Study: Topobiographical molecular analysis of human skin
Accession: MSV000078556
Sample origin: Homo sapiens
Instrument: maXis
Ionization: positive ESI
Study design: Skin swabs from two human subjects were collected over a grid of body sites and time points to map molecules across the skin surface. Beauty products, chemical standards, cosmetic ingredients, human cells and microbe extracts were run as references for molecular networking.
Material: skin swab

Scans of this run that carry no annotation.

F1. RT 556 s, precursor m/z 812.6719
115.1107  11 / 116.1151  9 / 173.1542  15 / 283.2596  10 / 365.1382  40
485.3386  9 / 809.6169  100 / 810.1148  65 / 810.6179  47 / 811.1193  9

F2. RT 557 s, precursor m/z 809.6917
117.0916  97 / 231.1952  56 / 233.1721  68 / 243.9482  44 / 283.2626  100
284.2640  49 / 337.1014  39 / 365.1377  99 / 807.5118  40 / 807.5483  41

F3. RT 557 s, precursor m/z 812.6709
173.1555  17 / 175.1308  13 / 231.2002  12 / 233.1733  14 / 365.1386  25
803.5881  19 / 809.6185  54 / 810.1141  100 / 810.6219  52 / 811.1247  27

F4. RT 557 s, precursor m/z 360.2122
105.0339  37 / 163.0757  100 / 164.0779  14

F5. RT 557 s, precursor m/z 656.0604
173.1542  50 / 231.1940  20 / 232.1956  20 / 270.2198  18 / 298.7393  23
337.1056  46 / 338.1054  100 / 339.1087  22 / 411.3628  26 / 654.5300  21

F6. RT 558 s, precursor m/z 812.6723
115.1125  15 / 173.1537  14 / 174.1582  7 / 233.1745  8 / 337.1066  10
365.1356  9 / 809.6129  56 / 810.1143  100 / 810.6147  29 / 811.1145  17

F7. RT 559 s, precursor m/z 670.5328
115.1108  4 / 173.1528  9 / 231.1942  5 / 658.4727  6 / 659.4785  3
666.9876  78 / 667.4892  100 / 667.9899  50 / 668.4916  18 / 668.9915  7

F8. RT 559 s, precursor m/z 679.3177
173.1517  4 / 337.1053  47 / 338.1067  11 / 365.1357  100 / 366.1371  29
367.1429  4 / 663.4456  3 / 664.4624  3 / 676.5222  3 / 677.4543  3

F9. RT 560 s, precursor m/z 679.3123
255.2332  3 / 337.1044  56 / 338.1083  10 / 365.1357  100 / 366.1375  24
367.1445  5 / 676.4797  3

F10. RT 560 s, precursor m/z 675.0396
255.2306  14 / 283.2598  9 / 305.2485  7 / 335.2211  6 / 337.1062  63
365.1363  100 / 366.1415  8 / 670.9699  6 / 672.4887  8 / 673.4996  7

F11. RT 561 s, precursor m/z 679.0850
255.2307  6 / 337.1047  49 / 338.1071  8 / 365.1364  100 / 366.1390  19
367.1404  5 / 675.9755  3 / 676.4882  3 / 676.6066  5 / 677.4623  5

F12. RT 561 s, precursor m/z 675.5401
231.1912  4 / 255.2320  14 / 283.2617  4 / 337.1048  52 / 338.1184  4
365.1371  100 / 366.1419  5 / 666.9606  4 / 672.5776  4 / 673.4870  5

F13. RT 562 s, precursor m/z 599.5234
107.0479  15 / 135.1149  10 / 255.2328  10 / 261.1115  19 / 267.2326  26
317.1710  12 / 365.1399  10 / 411.3620  100 / 412.3625  41 / 413.3664  22

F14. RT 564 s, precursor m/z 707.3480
203.2402  5 / 310.2853  6 / 365.1357  100 / 366.1391  44 / 367.1526  10
398.2727  5 / 497.6943  5 / 644.4643  5 / 703.6230  5 / 705.5629  8

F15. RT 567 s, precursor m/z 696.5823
115.1103  14 / 117.0918  10 / 173.1529  32 / 381.1057  15 / 685.1907  10
685.5099  16 / 693.5253  100 / 694.0314  68 / 694.5346  54 / 695.0299  18

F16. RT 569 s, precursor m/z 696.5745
115.1113  7 / 117.0917  9 / 173.1519  6 / 685.0149  9 / 685.5187  22
686.0220  6 / 693.5313  100 / 694.0345  94 / 694.5339  43 / 695.0318  16

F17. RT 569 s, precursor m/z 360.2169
105.0335  20 / 163.0756  100 / 164.0799  10 / 165.0803  4

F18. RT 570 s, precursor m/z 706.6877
175.1338  7 / 233.1695  4 / 283.2628  10 / 365.1364  100 / 366.1392  17
367.1379  6 / 645.4579  4 / 702.6135  4 / 704.5055  4 / 704.5956  4

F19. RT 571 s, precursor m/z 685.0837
115.1101  40 / 117.0903  47 / 173.1544  100 / 231.1923  40 / 272.6971  41
289.2390  44 / 298.7425  58 / 327.7575  58 / 337.1096  42 / 366.1407  39

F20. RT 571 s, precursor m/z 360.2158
105.0331  27 / 163.0762  100 / 164.0784  13

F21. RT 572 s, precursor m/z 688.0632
115.1092  49 / 173.1520  100 / 214.1515  42 / 232.1987  30 / 269.7151  30
298.7433  39 / 685.0133  98 / 685.5186  95 / 686.0242  58 / 686.5208  42

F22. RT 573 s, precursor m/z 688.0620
115.1122  28 / 173.1536  56 / 231.1946  25 / 269.7196  19 / 272.1951  24
327.7557  30 / 685.0102  55 / 685.5188  100 / 686.0104  35 / 686.5129  29

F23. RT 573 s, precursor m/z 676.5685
284.2694  3 / 337.1050  44 / 338.1071  5 / 365.1367  100 / 366.1393  24
673.6025  3 / 674.5223  4

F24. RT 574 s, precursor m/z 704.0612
255.2319  5 / 281.2480  6 / 283.2679  6 / 309.2767  15 / 310.2889  7
365.1355  100 / 366.1394  22 / 699.9882  9 / 701.5521  7 / 702.5202  9

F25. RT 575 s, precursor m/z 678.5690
173.1556  4 / 283.2628  3 / 337.1049  54 / 338.1087  13 / 339.1122  3
365.1350  100 / 366.1412  23 / 367.1400  4 / 678.5612  4

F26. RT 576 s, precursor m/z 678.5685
173.1533  3 / 283.2655  3 / 337.1042  65 / 338.1094  13 / 339.1139  3
365.1361  100 / 366.1396  27 / 367.1402  6

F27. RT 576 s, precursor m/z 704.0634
183.2143  3 / 226.2565  3 / 281.2480  18 / 309.2803  4 / 337.1063  8
365.1346  100 / 366.1387  17 / 700.0025  5 / 700.4890  5 / 702.1867  5

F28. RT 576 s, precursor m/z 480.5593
107.9679  21 / 112.0926  24 / 141.1131  100 / 141.9195  22 / 163.0923  24
256.2661  22 / 293.7050  22 / 337.1005  42 / 435.3694  32 / 465.3753  32

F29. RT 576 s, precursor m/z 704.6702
173.1536  8 / 251.1599  5 / 272.1821  5 / 281.2504  8 / 309.2767  6
311.2988  4 / 365.1370  100 / 366.1391  12 / 702.5316  6 / 702.6156  4

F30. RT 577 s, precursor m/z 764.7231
192.8324  7 / 283.2625  100 / 307.7480  7 / 324.2958  10 / 337.1027  11
366.1314  7 / 473.8565  7 / 761.5551  10 / 762.0388  9 / 762.6713  23

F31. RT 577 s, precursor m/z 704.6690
173.1543  6 / 214.1576  5 / 281.2475  10 / 282.2519  6 / 291.2066  5
309.2776  10 / 365.1359  100 / 366.1431  19 / 701.5859  5 / 702.6293  9

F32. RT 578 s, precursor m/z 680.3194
337.1042  65 / 338.1108  10 / 339.1092  5 / 365.1368  100 / 366.1399  21
367.1400  4 / 677.5791  4

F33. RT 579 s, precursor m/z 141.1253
98.9594  9 / 104.0289  9 / 111.0593  9 / 112.0871  100

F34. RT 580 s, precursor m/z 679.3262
115.1174  4 / 283.2622  5 / 337.1061  58 / 338.1086  10 / 365.1361  100
366.1398  22 / 367.1446  7 / 439.1972  3 / 663.4608  3

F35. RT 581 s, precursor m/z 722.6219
173.1546  51 / 233.1800  46 / 283.2619  68 / 714.0345  35 / 719.6190  42
720.0005  46 / 720.2142  37 / 720.5458  45 / 720.6321  100 / 720.8840  54

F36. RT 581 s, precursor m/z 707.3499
227.2033  4 / 291.2025  5 / 309.2827  6 / 365.1373  100 / 366.1428  28
368.1486  4 / 558.8009  6 / 626.5012  4 / 704.6132  5 / 705.6294  4

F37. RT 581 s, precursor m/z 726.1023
117.0932  12 / 173.1544  15 / 174.1545  9 / 231.1938  11 / 382.1049  9
715.5187  11 / 722.5542  50 / 723.0518  100 / 723.5585  54 / 724.5564  16

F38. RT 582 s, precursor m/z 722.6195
115.0770  32 / 115.1120  36 / 117.0915  52 / 173.1569  46 / 283.2628  100
714.0369  47 / 714.5168  46 / 715.0385  38 / 720.5356  38 / 720.6268  78

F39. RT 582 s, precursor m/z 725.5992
115.1121  11 / 117.0904  10 / 173.1535  14 / 233.1772  11 / 337.1088  10
714.5311  8 / 722.5519  100 / 723.0540  83 / 723.5566  46 / 724.0547  19

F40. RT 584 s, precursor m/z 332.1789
105.0338  16 / 149.0599  100 / 150.0632  10 / 190.1359  4 / 223.1003  3

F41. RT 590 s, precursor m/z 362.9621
105.0327  68 / 106.0339  16 / 163.0749  100 / 164.0783  42 / 176.1410  12
226.9498  28 / 235.8976  13 / 243.0998  17 / 329.1834  13 / 337.9970  15

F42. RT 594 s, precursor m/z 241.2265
117.0942  44 / 141.1224  36 / 156.8882  100 / 160.9916  36 / 163.0797  57
178.9921  40 / 199.9515  41 / 216.0911  48 / 216.9448  51 / 232.9298  40

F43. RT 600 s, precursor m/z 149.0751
105.0331  100 / 110.0077  37 / 118.9821  31 / 123.9625  31 / 128.9533  29
130.0105  48 / 130.9667  36 / 132.0038  49 / 133.9616  29 / 139.9813  31
